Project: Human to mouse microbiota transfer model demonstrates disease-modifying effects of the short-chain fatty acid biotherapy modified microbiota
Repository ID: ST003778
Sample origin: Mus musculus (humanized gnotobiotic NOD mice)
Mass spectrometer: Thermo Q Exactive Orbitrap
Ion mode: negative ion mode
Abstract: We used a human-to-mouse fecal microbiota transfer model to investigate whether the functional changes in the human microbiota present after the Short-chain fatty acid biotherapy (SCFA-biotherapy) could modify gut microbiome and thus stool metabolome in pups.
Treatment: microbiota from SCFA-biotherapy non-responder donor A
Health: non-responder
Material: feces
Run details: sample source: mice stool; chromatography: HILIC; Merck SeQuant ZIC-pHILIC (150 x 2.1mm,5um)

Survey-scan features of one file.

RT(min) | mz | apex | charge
12.58 | 147.0661 | 2.7e5 | -
12.60 | 314.0855 | 2.5e6 | -
12.60 | 132.0300 | 6.8e5 | -
12.60 | 191.0196 | 6.8e5 | -
12.60 | 352.0635 | 3.2e5 | -
12.60 | 264.1088 | 3.2e5 | -
12.60 | 276.0719 | 3.1e5 | -
12.60 | 553.1856 | 2.9e5 | -
12.60 | 271.0440 | 2.7e5 | -
12.61 | 325.1006 | 1.0e6 | -
12.61 | 343.1622 | 3.9e5 | -
12.61 | 174.0405 | 3.7e5 | -
12.61 | 372.2235 | 3.5e5 | -
12.61 | 308.0770 | 3.4e5 | -
12.61 | 174.9681 | 2.9e5 | -
12.63 | 220.0824 | 1.0e6 | -
12.63 | 175.0719 | 8.1e5 | -
12.63 | 336.0674 | 8.0e5 | -
12.63 | 160.0977 | 5.7e5 | -
12.63 | 243.0983 | 5.1e5 | -
12.63 | 369.1287 | 3.3e5 | -
12.63 | 511.2508 | 3.2e5 | -
12.63 | 242.1140 | 3.2e5 | -
12.63 | 375.1408 | 2.7e5 | -
12.64 | 448.1079 | 1.7e6 | 1
12.64 | 249.0048 | 7.9e5 | -
12.64 | 339.0943 | 6.3e5 | -
12.64 | 322.0998 | 6.2e5 | -
12.64 | 564.1425 | 4.9e5 | -
12.64 | 132.5353 | 3.6e5 | -
12.64 | 366.1386 | 3.3e5 | -
12.64 | 344.0816 | 2.7e5 | -
12.66 | 389.1056 | 1.0e6 | -
12.66 | 257.0777 | 9.9e5 | -
12.66 | 101.0241 | 9.8e5 | -
12.66 | 234.0975 | 7.0e5 | -
12.66 | 339.0721 | 6.1e5 | -
12.66 | 228.0621 | 5.2e5 | -
12.66 | 194.0820 | 4.0e5 | -
12.66 | 379.1493 | 3.7e5 | -
